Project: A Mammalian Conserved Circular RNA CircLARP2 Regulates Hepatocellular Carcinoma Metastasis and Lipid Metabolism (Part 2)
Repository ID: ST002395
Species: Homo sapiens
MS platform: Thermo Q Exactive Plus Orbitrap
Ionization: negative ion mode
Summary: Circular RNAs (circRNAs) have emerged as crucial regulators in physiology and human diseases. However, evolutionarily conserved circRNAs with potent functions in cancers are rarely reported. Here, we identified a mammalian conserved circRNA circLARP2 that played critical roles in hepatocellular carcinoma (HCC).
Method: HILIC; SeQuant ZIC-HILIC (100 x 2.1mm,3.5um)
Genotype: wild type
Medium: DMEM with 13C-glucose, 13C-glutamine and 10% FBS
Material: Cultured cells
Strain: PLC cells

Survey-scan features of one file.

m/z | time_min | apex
374.906 | 7.92 | 9.5e5
148.061 | 7.92 | 5.7e5
539.870 | 7.93 | 1.7e5
266.919 | 7.94 | 9.2e5
430.925 | 7.94 | 4.8e5
470.881 | 7.95 | 1.0e6
538.869 | 7.95 | 8.8e5
606.856 | 7.95 | 6.5e5
674.843 | 7.95 | 5.2e5
860.848 | 7.95 | 4.6e5
928.835 | 7.95 | 3.5e5
782.832 | 7.95 | 3.2e5
403.895 | 7.95 | 2.4e5
313.909 | 7.96 | 2.1e5
599.426 | 7.96 | 4.8e5
593.406 | 7.96 | 3.1e5
670.837 | 7.96 | 1.7e5
386.940 | 7.97 | 2.0e5
181.976 | 7.97 | 1.9e5
249.964 | 7.97 | 6.5e5
170.944 | 7.97 | 3.6e5
376.903 | 7.97 | 3.1e5
104.954 | 7.97 | 3.0e5
199.931 | 7.97 | 2.9e5
335.907 | 7.97 | 2.2e5
792.860 | 8.00 | 8.0e5
589.901 | 8.00 | 4.0e5
691.503 | 8.00 | 1.8e5
568.840 | 8.00 | 1.7e5
578.869 | 8.00 | 8.5e5
102.957 | 8.00 | 7.8e5
714.844 | 8.00 | 4.6e5
250.964 | 8.02 | 2.4e5
717.519 | 8.06 | 2.2e5
117.919 | 8.06 | 3.6e5
646.857 | 8.10 | 5.9e5
657.889 | 8.10 | 2.3e5
146.923 | 8.12 | 4.3e5
104.954 | 8.13 | 2.9e5
446.376 | 8.14 | 2.4e5
117.919 | 8.15 | 4.4e5
690.450 | 8.15 | 2.4e5
311.295 | 8.17 | 8.7e5
341.324 | 8.17 | 5.8e5
405.298 | 8.17 | 4.1e5
473.286 | 8.17 | 3.4e5
313.302 | 8.17 | 3.1e5
541.274 | 8.17 | 3.0e5
379.283 | 8.17 | 2.3e5
325.342 | 8.17 | 2.1e5
609.261 | 8.17 | 1.8e5
447.270 | 8.17 | 1.8e5
327.349 | 8.17 | 1.7e5
646.856 | 8.22 | 5.4e5
102.938 | 8.22 | 3.7e5
782.832 | 8.22 | 2.6e5
353.365 | 8.22 | 1.7e5
351.358 | 8.22 | 1.7e5
425.364 | 8.23 | 1.6e5
369.347 | 8.24 | 2.1e5
606.856 | 8.25 | 5.1e5
860.848 | 8.25 | 4.2e5
363.327 | 8.25 | 2.9e5
367.340 | 8.25 | 2.5e5
657.889 | 8.25 | 2.3e5
365.333 | 8.25 | 1.9e5
265.950 | 8.25 | 1.8e5
102.957 | 8.27 | 7.1e5
714.844 | 8.27 | 3.7e5
674.843 | 8.27 | 3.5e5
928.835 | 8.27 | 3.4e5
512.879 | 8.27 | 2.5e5
600.854 | 8.27 | 2.9e5
522.914 | 8.27 | 1.8e5
114.990 | 8.27 | 1.7e5
792.860 | 8.28 | 7.7e5
129.976 | 8.28 | 3.4e5
132.942 | 8.28 | 2.7e5
566.900 | 8.28 | 2.6e5
668.841 | 8.28 | 2.4e5
742.831 | 8.28 | 2.3e5
736.829 | 8.28 | 2.1e5
602.849 | 8.28 | 1.7e5
850.819 | 8.28 | 1.8e5
763.560 | 8.28 | 2.2e5
756.519 | 8.30 | 2.9e5
824.507 | 8.30 | 1.9e5
759.529 | 8.31 | 2.4e5
734.438 | 8.31 | 5.7e5
669.460 | 8.31 | 4.3e5
870.413 | 8.32 | 1.8e5
666.451 | 8.32 | 1.1e6
802.426 | 8.32 | 2.4e5
737.448 | 8.32 | 1.9e5
148.061 | 8.34 | 6.8e5
161.045 | 8.35 | 2.4e5
706.502 | 8.35 | 1.8e5
851.555 | 8.37 | 2.5e5
102.957 | 8.40 | 6.0e5
132.868 | 8.40 | 2.9e5
